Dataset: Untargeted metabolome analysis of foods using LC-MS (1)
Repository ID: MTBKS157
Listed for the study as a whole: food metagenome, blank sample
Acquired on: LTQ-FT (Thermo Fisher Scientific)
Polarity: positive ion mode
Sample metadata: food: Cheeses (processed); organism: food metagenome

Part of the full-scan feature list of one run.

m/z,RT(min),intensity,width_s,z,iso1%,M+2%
778.831,46.99,6.3e5,7,-,-,-
827.758,46.99,6.3e5,10,-,-,-
1101.591,46.99,6.0e5,10,1,95,-
1131.749,46.99,5.5e5,13,3,188,-
945.223,46.99,5.1e5,10,-,-,-
999.310,46.99,4.8e5,12,-,-,-
893.908,46.99,4.4e5,15,-,-,-
881.608,46.99,4.0e5,10,-,-,-
1353.990,46.99,3.6e5,52,-,-,-
893.803,46.99,3.5e5,13,-,-,-
944.436,46.99,3.5e5,7,-,-,-
1212.516,46.99,3.0e5,12,-,-,-
1203.286,47.01,1.3e6,6,-,-,-
1103.245,47.01,1.2e6,7,-,-,-
1203.192,47.01,1.1e6,13,-,-,-
1203.467,47.01,1.1e6,15,-,-,-
945.366,47.01,1.0e6,14,2,105,-
1102.674,47.01,1.0e6,15,3,193,-
1323.213,47.01,9.2e5,13,2,106,-
827.695,47.01,9.1e5,12,-,-,-
827.507,47.01,9.0e5,12,-,-,-
1323.813,47.01,8.5e5,12,-,-,-
1131.883,47.01,8.1e5,13,3,116,-
999.134,47.01,6.8e5,16,-,-,-
827.320,47.01,6.1e5,9,-,-,-
1061.567,47.01,5.8e5,9,-,-,-
894.069,47.01,5.0e5,19,-,-,-
1017.855,47.01,5.0e5,14,-,-,-
944.295,47.01,4.9e5,13,-,-,-
778.888,47.01,4.9e5,10,-,-,-
991.790,47.01,4.7e5,13,-,-,-
1132.354,47.01,4.0e5,16,3,166,-
1381.050,47.01,3.6e5,18,-,-,-
1481.757,47.01,2.9e5,12,-,-,-
1203.376,47.04,1.4e6,10,-,-,-
1323.408,47.04,1.1e6,13,-,-,-
1323.308,47.04,1.1e6,16,-,-,-
1481.152,47.04,8.2e5,12,-,-,-
999.014,47.04,8.2e5,19,-,-,-
1470.016,47.04,8.0e5,15,3,163,-
945.938,47.04,7.9e5,9,-,-,-
1058.071,47.04,7.9e5,7,-,-,-
1132.015,47.04,7.9e5,12,-,-,-
827.446,47.04,7.5e5,16,-,-,-
1323.111,47.04,7.4e5,15,2,111,-
1481.554,47.04,6.5e5,12,-,-,-
1323.007,47.04,6.4e5,13,-,-,-
998.895,47.04,6.2e5,15,-,-,-
1202.830,47.04,5.7e5,14,-,-,-
1481.353,47.04,5.4e5,9,-,-,-
1469.906,47.04,5.2e5,14,3,281,-
1469.789,47.04,4.9e5,9,3,200,-
893.963,47.04,4.3e5,12,-,-,-
999.250,47.04,3.4e5,18,-,-,-
1213.085,47.04,3.2e5,12,-,-,-
1203.446,47.04,3.0e5,15,-,-,-
945.654,47.06,1.3e6,15,-,-,-
1103.343,47.06,1.1e6,12,-,-,-
1038.394,47.06,9.9e5,15,3,122,-
1018.621,47.06,8.4e5,15,-,-,-
1054.809,47.06,7.6e5,8,-,-,-
945.293,47.06,7.5e5,15,-,-,-
958.516,47.06,7.0e5,13,-,-,-
827.570,47.06,6.8e5,15,-,-,-
1077.307,47.06,6.7e5,28,-,-,-
1133.246,47.06,6.2e5,12,-,-,-
882.942,47.06,5.6e5,9,-,-,-
987.783,47.06,5.6e5,13,-,-,-
1018.702,47.06,5.4e5,13,-,-,-
1101.337,47.06,5.1e5,9,-,-,-
779.168,47.06,5.1e5,13,-,-,-
827.256,47.06,5.0e5,7,-,-,-
552.444,47.06,4.8e5,28,-,-,-
943.460,47.06,4.5e5,18,-,-,-
1323.909,47.06,4.2e5,9,-,-,-
1234.459,47.06,4.0e5,12,-,-,-
1071.845,47.06,3.8e5,10,-,-,-
779.006,47.06,3.6e5,12,-,-,-
394.606,47.06,3.6e5,23,-,-,-
882.675,47.09,1.4e6,12,-,-,-
958.902,47.09,1.3e6,13,-,-,-
1038.477,47.09,1.3e6,12,3,96,-
958.671,47.09,1.2e6,9,-,-,-
958.825,47.09,1.2e6,10,-,-,-
882.543,47.09,1.1e6,13,-,-,-
958.748,47.09,1.1e6,12,-,-,-
1071.595,47.09,9.9e5,12,-,-,-
1102.759,47.09,9.7e5,14,3,164,-
1132.790,47.09,9.6e5,15,-,-,-
1061.267,47.09,9.6e5,19,-,-,-
1038.978,47.09,8.7e5,10,-,-,-
1054.558,47.09,8.5e5,12,2,88,-
1132.609,47.09,8.4e5,12,-,-,-
1203.010,47.09,8.4e5,13,-,-,-
1246.273,47.09,8.4e5,15,-,-,-
952.307,47.09,8.3e5,9,3,103,-
1071.470,47.09,8.0e5,10,-,-,-
1224.539,47.09,7.9e5,12,-,-,-
1224.108,47.09,7.4e5,13,-,-,-
1224.825,47.09,6.8e5,9,-,-,-
1128.547,47.09,6.7e5,15,-,-,-
1017.932,47.09,6.5e5,16,-,-,-
952.753,47.09,6.3e5,10,-,-,-
987.617,47.09,5.6e5,31,-,-,-
1038.225,47.09,5.4e5,12,3,243,-
1203.560,47.09,5.3e5,13,-,-,-
830.846,47.09,5.1e5,9,-,-,-
1061.697,47.09,5.1e5,15,-,-,-
1038.308,47.09,4.6e5,15,-,-,-
1246.673,47.09,4.4e5,9,-,-,-
958.439,47.09,4.0e5,12,-,-,-
1203.735,47.09,3.7e5,9,-,-,-
424.960,47.09,3.6e5,23,-,-,-
987.534,47.09,3.5e5,13,-,-,-
1209.225,47.09,3.5e5,9,-,-,-
502.224,47.09,2.8e5,18,-,-,-
1133.063,47.11,1.4e6,8,-,-,-
1301.703,47.11,1.3e6,12,1,38,-
890.484,47.11,1.3e6,12,-,-,-
890.338,47.11,1.2e6,9,-,-,-
959.055,47.11,1.2e6,12,-,-,-
890.409,47.11,1.1e6,10,-,-,-
1224.253,47.11,1.1e6,13,-,-,-
1132.974,47.11,1.1e6,13,-,-,-
1133.154,47.11,1.1e6,13,-,-,-
1224.679,47.11,8.2e5,9,-,-,-
1246.072,47.11,8.1e5,9,-,-,-
1245.869,47.11,8.0e5,10,2,95,-
890.622,47.11,7.8e5,10,-,-,-
1323.516,47.11,6.7e5,13,-,-,-
1223.963,47.11,6.6e5,12,1,66,-
890.553,47.11,6.5e5,9,-,-,-
949.357,47.11,6.2e5,12,-,-,-
1246.175,47.11,5.9e5,13,-,-,-
1245.967,47.11,5.8e5,12,-,-,-
1128.678,47.11,4.8e5,15,-,-,-
1057.947,47.11,4.6e5,7,-,-,-
959.131,47.11,4.6e5,13,-,-,-
831.380,47.11,4.3e5,7,-,-,-
958.978,47.14,1.2e6,10,-,-,-
1384.298,47.14,9.5e5,13,-,-,-
1384.526,47.14,8.7e5,10,-,-,-
1071.217,47.14,8.2e5,12,2,96,-
831.115,47.14,8.1e5,10,-,-,-
1133.336,47.14,7.1e5,10,-,-,-
987.700,47.14,6.1e5,6,-,-,-
1384.861,47.14,5.7e5,10,-,-,-
1384.082,47.14,5.3e5,9,3,266,-
830.980,47.14,5.3e5,15,-,-,-
890.195,47.14,5.2e5,15,2,109,-
562.822,47.14,4.4e5,12,-,-,-
1316.705,47.14,3.6e5,12,-,-,-
1071.346,47.16,1.2e6,12,-,-,-
1384.635,47.16,8.9e5,15,-,-,-
1492.005,47.16,7.8e5,10,-,-,-
952.419,47.16,7.0e5,9,-,-,-
831.181,47.16,5.5e5,10,-,-,-
1492.863,47.16,5.4e5,13,-,-,-
1044.804,47.16,4.6e5,12,2,126,-
1061.048,47.16,4.5e5,9,-,-,-
1385.075,47.16,3.5e5,10,-,-,-
1133.423,47.16,3.3e5,10,-,-,-
1128.407,47.16,3.1e5,12,-,-,-
1300.860,47.19,1.4e6,17,-,-,-
1492.292,47.19,1.4e6,10,-,-,-
890.169,47.19,1.4e6,12,-,-,-
1492.721,47.19,1.1e6,10,-,-,-
1044.904,47.19,8.3e5,7,-,-,-
1384.191,47.19,8.3e5,10,-,-,-
1045.104,47.19,7.6e5,10,-,-,-
1306.002,47.19,7.0e5,13,-,-,-
1160.784,47.19,6.6e5,12,3,127,-
830.914,47.19,4.9e5,19,-,-,-
1316.491,47.19,4.0e5,21,-,-,-
1077.583,47.19,3.8e5,10,-,-,-
1160.893,47.21,1.0e6,12,-,-,-
1301.016,47.21,9.9e5,9,-,-,-
845.910,47.21,8.9e5,13,-,-,-
1057.450,47.21,8.2e5,7,-,-,-
845.708,47.21,8.1e5,13,-,-,-
846.063,47.21,8.1e5,18,-,-,-
1127.083,47.21,7.8e5,17,-,-,-
1045.005,47.21,7.2e5,13,-,-,-
890.011,47.21,6.1e5,9,-,-,-
1207.509,47.21,6.0e5,17,-,-,-
831.046,47.21,4.2e5,15,-,-,-
1300.476,47.23,1.4e6,11,-,-,-
890.272,47.23,1.3e6,26,-,-,-
1492.579,47.23,1.3e6,9,-,-,-
939.454,47.23,1.2e6,19,3,244,-
1492.436,47.23,1.2e6,13,-,-,-
1057.388,47.23,1.1e6,16,-,-,-
1127.187,47.23,1.1e6,14,-,-,-
1408.766,47.23,1.0e6,14,3,139,-
939.899,47.23,1.0e6,13,-,-,-
1408.850,47.23,1.0e6,14,3,132,-
1300.920,47.23,9.7e5,19,-,-,-
939.400,47.23,9.7e5,11,3,270,-
1300.322,47.23,9.6e5,9,-,-,-
1161.004,47.23,9.0e5,14,-,-,-
890.539,47.23,9.0e5,10,-,-,-
1492.148,47.23,8.8e5,13,-,-,-
1056.633,47.23,8.8e5,17,-,-,-
1301.171,47.23,8.4e5,10,-,-,-
1408.682,47.23,8.3e5,11,3,173,-
845.758,47.23,8.2e5,10,-,-,-
1208.443,47.23,6.1e5,7,-,-,-
994.695,47.23,5.8e5,13,-,-,-
1127.014,47.23,5.6e5,19,1,106,-
1208.350,47.23,5.3e5,10,1,88,-
1044.705,47.23,5.2e5,10,2,101,-
805.769,47.23,5.2e5,6,-,-,-
789.183,47.23,5.1e5,33,-,-,-
1300.629,47.26,1.4e6,14,-,-,-
890.326,47.26,1.3e6,11,-,-,-
1300.942,47.26,1.2e6,11,-,-,-
845.859,47.26,1.0e6,9,-,-,-
1409.268,47.26,8.7e5,11,-,-,-
1300.987,47.26,8.6e5,11,-,-,-
994.540,47.26,7.7e5,17,-,-,-
1127.851,47.26,7.5e5,9,-,-,-
845.656,47.26,6.9e5,17,-,-,-
995.364,47.26,6.7e5,9,-,-,-
891.504,47.26,5.9e5,10,2,88,-
995.425,47.26,4.5e5,8,-,-,-
890.117,47.28,1.5e6,13,-,-,-
1300.552,47.28,1.2e6,20,-,-,-
1208.228,47.28,1.1e6,16,-,-,-
1208.372,47.28,9.7e5,13,-,-,-
1056.698,47.28,9.3e5,14,-,-,-
994.600,47.28,9.2e5,13,-,-,-
940.011,47.28,8.7e5,19,-,-,-
552.432,47.28,5.9e5,14,-,-,-
890.063,47.28,5.9e5,22,-,-,-
1004.481,47.28,5.5e5,11,-,-,-
1209.590,47.28,4.5e5,13,-,-,-
1155.269,47.28,4.2e5,12,-,-,-
1306.138,47.28,3.8e5,9,-,-,-
890.432,47.30,1.2e6,13,-,-,-
1301.092,47.30,1.1e6,13,-,-,-
1208.300,47.30,1.1e6,10,-,-,-
1207.772,47.30,1.0e6,14,-,-,-
845.450,47.30,8.1e5,9,2,110,-
1127.797,47.30,6.8e5,11,-,-,-
573.349,47.30,6.1e5,20,-,-,-
1300.403,47.30,5.7e5,16,-,-,-
789.225,47.33,7.9e5,7,-,-,-
647.324,47.33,6.4e5,13,-,-,-
987.784,47.33,4.6e5,16,-,-,-
910.607,47.33,2.7e5,9,-,-,-
1315.482,47.35,9.4e5,9,-,-,-
613.805,47.35,9.0e5,16,-,-,-
690.529,47.35,8.5e5,19,-,-,-
1148.982,47.35,8.3e5,12,-,-,-
789.091,47.35,7.7e5,16,-,-,-
1478.298,47.35,6.6e5,22,-,-,-
552.425,47.35,5.9e5,10,-,-,-
1263.585,47.35,5.9e5,13,-,-,-
1404.088,47.35,5.0e5,9,-,-,-
986.912,47.35,4.7e5,11,-,-,-
424.946,47.35,4.3e5,13,-,-,-
995.247,47.38,1.2e6,17,-,-,-
845.242,47.38,1.0e6,18,-,-,-
1263.784,47.38,9.7e5,10,-,-,-
806.351,47.38,9.7e5,17,1,66,-
986.868,47.38,9.3e5,12,-,-,-
845.886,47.38,9.3e5,20,-,-,-
1104.817,47.38,3.5e5,13,-,-,-
460.357,47.38,3.5e5,12,-,-,-
519.584,47.38,3.3e5,18,-,-,-
518.088,47.38,3.1e5,37,-,-,-
480.490,47.38,3.1e5,46,-,-,-
561.632,47.38,2.8e5,12,-,-,-
671.962,47.38,2.8e5,25,-,-,-
1053.482,47.40,1.1e6,12,-,-,-
1053.400,47.40,9.4e5,16,-,-,-
1053.234,47.40,9.3e5,10,-,-,-
1404.201,47.40,8.0e5,19,-,-,-
1214.276,47.40,7.7e5,16,-,-,-
911.032,47.40,7.7e5,15,-,-,-
964.984,47.40,7.4e5,16,-,-,-
552.407,47.40,7.2e5,13,-,-,-
561.193,47.40,7.0e5,114,-,-,-
965.429,47.40,6.8e5,12,-,-,-
1122.354,47.40,5.9e5,66,-,-,-
903.130,47.40,5.8e5,10,-,-,-
1404.536,47.40,5.6e5,7,-,-,-
1214.354,47.40,5.5e5,16,-,-,-
424.933,47.40,5.4e5,10,-,-,-
972.449,47.40,5.3e5,10,-,-,-
972.678,47.40,5.2e5,10,-,-,-
1149.348,47.40,3.8e5,13,-,-,-
751.767,47.40,3.5e5,10,-,-,-
482.099,47.40,3.3e5,121,-,-,-
450.503,47.40,2.9e5,45,-,-,-
845.315,47.42,1.5e6,18,2,102,-
1478.423,47.42,1.4e6,14,2,262,-
1479.553,47.42,9.5e5,22,-,-,-
1053.318,47.42,9.5e5,10,-,-,-
1085.729,47.42,9.4e5,15,-,-,-
1148.891,47.42,8.3e5,16,-,-,-
789.027,47.42,8.2e5,16,3,122,-
1264.086,47.42,7.3e5,6,-,-,-
910.107,47.42,6.5e5,25,-,-,-
1240.400,47.42,6.4e5,18,-,-,-
972.601,47.42,6.1e5,9,-,-,-
1404.422,47.42,5.3e5,12,-,-,-
868.684,47.42,5.2e5,15,-,-,-
1263.884,47.42,5.1e5,13,-,-,-
934.334,47.42,4.9e5,15,3,164,-
972.293,47.42,4.6e5,10,-,-,-
965.203,47.42,4.3e5,10,-,-,-
1263.984,47.42,4.3e5,16,-,-,-
564.716,47.42,3.2e5,46,-,-,-
481.776,47.42,2.8e5,16,-,-,-
1085.607,47.45,1.1e6,16,-,-,-
1401.005,47.45,1.1e6,15,-,-,-
789.294,47.45,1.0e6,16,-,-,-
1085.480,47.45,9.5e5,19,-,-,-
1149.070,47.45,9.1e5,13,-,-,-
789.428,47.45,9.0e5,13,-,-,-
1294.370,47.45,8.6e5,15,3,156,-
1240.980,47.45,7.2e5,12,-,-,-
964.872,47.45,6.8e5,10,-,-,-
1121.204,47.45,6.8e5,13,-,-,-
986.319,47.45,5.3e5,15,-,-,-
1053.571,47.45,4.5e5,13,-,-,-
868.584,47.45,4.5e5,13,-,-,-
868.783,47.45,4.0e5,12,-,-,-
740.024,47.45,4.0e5,7,-,-,-
934.169,47.45,3.2e5,12,3,157,-
562.509,47.45,2.7e5,23,-,-,-
965.096,47.47,1.1e6,9,-,-,-
819.951,47.47,1.1e6,12,2,91,-
1182.840,47.47,8.6e5,19,-,-,-
1121.002,47.47,7.8e5,7,-,-,-
1295.374,47.47,6.8e5,16,-,-,-
994.718,47.47,5.5e5,7,-,-,-
868.485,47.47,3.8e5,13,-,-,-
1149.527,47.47,3.5e5,9,-,-,-
1401.506,47.50,9.0e5,15,-,-,-
789.158,47.50,8.2e5,31,-,-,-
1314.158,47.50,7.6e5,19,-,-,-
1075.796,47.50,6.7e5,16,-,-,-
1121.403,47.50,6.7e5,15,-,-,-
1400.758,47.50,6.2e5,18,2,192,-
1240.260,47.50,6.1e5,12,-,-,-
1295.016,47.50,6.0e5,16,-,-,-
868.884,47.50,5.0e5,18,-,-,-
985.867,47.52,1.2e6,19,-,-,-
1294.539,47.52,1.2e6,16,3,120,-
789.228,47.52,9.4e5,13,-,-,-
613.781,47.52,8.2e5,13,-,-,-
690.500,47.52,8.2e5,12,-,-,-
1085.354,47.52,6.3e5,20,-,-,-
965.318,47.52,5.9e5,16,-,-,-
987.702,47.52,5.5e5,19,-,-,-
1240.692,47.52,5.3e5,15,-,-,-
1120.800,47.52,4.6e5,12,-,-,-
1184.023,47.52,3.3e5,13,-,-,-
1295.207,47.55,1.0e6,12,-,-,-
845.170,47.55,4.9e5,13,-,-,-
424.938,47.55,4.7e5,7,-,-,-
833.094,47.55,3.5e5,12,-,-,-
1128.376,47.57,1.2e6,13,-,-,-
1249.309,47.57,1.1e6,10,-,-,-
937.357,47.57,1.0e6,12,-,-,-
1070.690,47.57,8.9e5,12,-,-,-
1128.249,47.57,8.9e5,16,2,103,-
936.980,47.57,8.8e5,15,2,115,-
1240.548,47.57,8.6e5,9,-,-,-
1003.000,47.57,8.2e5,15,3,100,-
1289.427,47.57,6.8e5,9,-,-,-
1002.891,47.57,6.2e5,7,3,141,-
1249.476,47.57,5.8e5,10,-,-,-
1249.643,47.57,5.4e5,16,-,-,-
1498.366,47.57,5.2e5,10,-,-,-
1121.605,47.57,4.5e5,13,-,-,-
1487.785,47.57,4.2e5,6,-,-,-
902.901,47.57,3.9e5,10,-,-,-
937.231,47.60,1.4e6,15,-,-,-
937.105,47.60,1.3e6,7,-,-,-
1498.567,47.60,9.4e5,9,1,94,-
1499.370,47.60,8.5e5,10,-,-,-
1071.123,47.60,8.4e5,9,-,-,-
1289.571,47.60,7.8e5,10,-,-,-
902.801,47.60,6.7e5,10,-,-,-
1071.407,47.60,5.5e5,10,-,-,-
833.316,47.60,5.3e5,12,-,-,-
1003.446,47.60,5.0e5,9,-,-,-
682.428,47.60,4.4e5,13,-,-,-
1126.009,47.60,3.6e5,13,-,-,-
962.502,47.60,3.4e5,7,-,-,-
1128.124,47.62,9.3e5,12,-,-,-
1128.502,47.62,9.1e5,12,-,-,-
1249.142,47.62,8.7e5,10,-,-,-
1070.835,47.62,7.7e5,15,-,-,-
1070.978,47.62,7.5e5,16,-,-,-
1058.636,47.62,5.4e5,6,-,-,-
937.608,47.62,5.1e5,10,-,-,-
